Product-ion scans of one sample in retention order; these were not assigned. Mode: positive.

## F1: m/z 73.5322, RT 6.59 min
56.0502 999, 57.0341 195, 70.3165 771

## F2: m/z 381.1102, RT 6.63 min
64.9165 168, 70.9890 696, 88.0802 151, 95.9730 145, 120.0887 145,
133.1496 152, 171.0629 999, 196.9266 160, 259.3142 167, 271.0293 153,
284.9342 188, 308.7329 164, 321.8387 165

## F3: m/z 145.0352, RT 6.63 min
62.9297 147, 78.9976 67, 97.0079 145, 103.9559 45, 121.9662 275,
122.0193 999, 145.0350 246

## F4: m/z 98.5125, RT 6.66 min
56.9655 999, 57.0455 69

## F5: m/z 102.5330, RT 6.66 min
56.9655 999, 70.0132 125, 79.0183 266, 88.0235 208

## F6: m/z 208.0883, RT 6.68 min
84.9601 999, 102.9705 156, 125.9863 163, 143.9967 238, 167.0127 97

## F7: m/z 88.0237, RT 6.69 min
70.0657 999, 71.0133 147, 88.0217 64

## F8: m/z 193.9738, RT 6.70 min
58.0658 251, 107.0493 172, 135.0440 999

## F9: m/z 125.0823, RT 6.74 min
84.0449 81, 84.0561 107, 84.9602 36, 102.0224 9, 125.0823 999

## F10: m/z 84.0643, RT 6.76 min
56.0502 999

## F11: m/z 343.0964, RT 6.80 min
56.9654 575, 105.0336 215, 129.0219 113, 131.0378 155, 147.0330 86,
149.0484 347, 163.0749 143, 172.0641 84, 179.0015 81, 197.0118 290,
235.0623 88, 253.0742 700, 271.0845 286, 276.0899 190, 279.0531 481,
297.0638 999, 302.0695 266, 320.0800 247

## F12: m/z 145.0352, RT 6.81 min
62.9297 228, 78.9976 64, 97.0080 125, 103.9557 63, 121.9662 440,
122.0192 999, 140.0300 48, 145.0351 276

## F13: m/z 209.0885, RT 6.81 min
56.9655 101, 57.0706 91, 84.9601 999, 85.9633 169, 102.9705 135,
125.9863 132, 126.9897 81, 143.9970 185, 145.0000 86, 167.0130 78

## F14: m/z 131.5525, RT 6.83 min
86.0968 999, 97.0079 64, 99.0037 349, 122.0193 644

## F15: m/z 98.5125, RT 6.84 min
56.9655 999, 57.0453 74, 69.9370 72

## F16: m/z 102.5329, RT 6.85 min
56.9655 999, 70.0130 100, 79.0183 392, 88.0234 182

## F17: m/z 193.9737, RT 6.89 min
58.0658 235, 107.0493 201, 135.0439 999

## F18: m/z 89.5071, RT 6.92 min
61.0291 230, 72.0448 130, 72.0812 999, 85.9058 65

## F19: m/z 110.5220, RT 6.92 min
56.9655 108, 60.0450 43, 69.0453 66, 72.9375 71, 77.9991 153,
87.0044 999, 88.0045 226, 88.0235 111, 96.0097 116, 97.0099 120,
99.0139 79

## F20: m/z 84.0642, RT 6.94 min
56.0502 999

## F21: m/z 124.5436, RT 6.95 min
83.0608 999, 84.0448 139, 84.0561 213, 107.0606 290

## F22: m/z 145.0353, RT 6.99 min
62.9297 302, 78.9975 66, 97.0079 122, 103.9559 89, 121.9662 638,
122.0193 999, 145.0349 206

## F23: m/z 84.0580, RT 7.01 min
56.0502 639, 68.0251 36, 84.0560 999

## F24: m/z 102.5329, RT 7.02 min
56.9655 999, 70.0132 113, 79.0183 470, 88.0235 217

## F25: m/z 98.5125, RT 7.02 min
56.9655 999, 57.0453 109, 70.0655 42

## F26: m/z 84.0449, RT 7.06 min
56.0501 189, 84.0448 999

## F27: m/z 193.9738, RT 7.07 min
58.0658 244, 107.0493 174, 135.0440 999

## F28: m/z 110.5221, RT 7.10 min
56.9655 89, 69.0454 65, 72.9377 59, 77.9992 122, 87.0044 999,
88.0046 231, 88.0235 92, 90.9480 51, 96.0096 126, 97.0098 141,
99.0141 85

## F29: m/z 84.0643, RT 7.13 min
56.0502 999

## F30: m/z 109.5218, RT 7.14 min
72.9376 61, 77.9991 123, 86.0069 46, 87.0044 999, 96.0097 147

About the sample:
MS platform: Q Exactive Plus
Setting: city: Ladera Ranch
Method: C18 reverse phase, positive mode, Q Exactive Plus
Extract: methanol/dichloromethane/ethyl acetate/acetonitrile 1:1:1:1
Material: backyard soil
State: CA
Study: Universtiy of Oklahoma USA soils 2019
Tags: soil, citizen science
Repository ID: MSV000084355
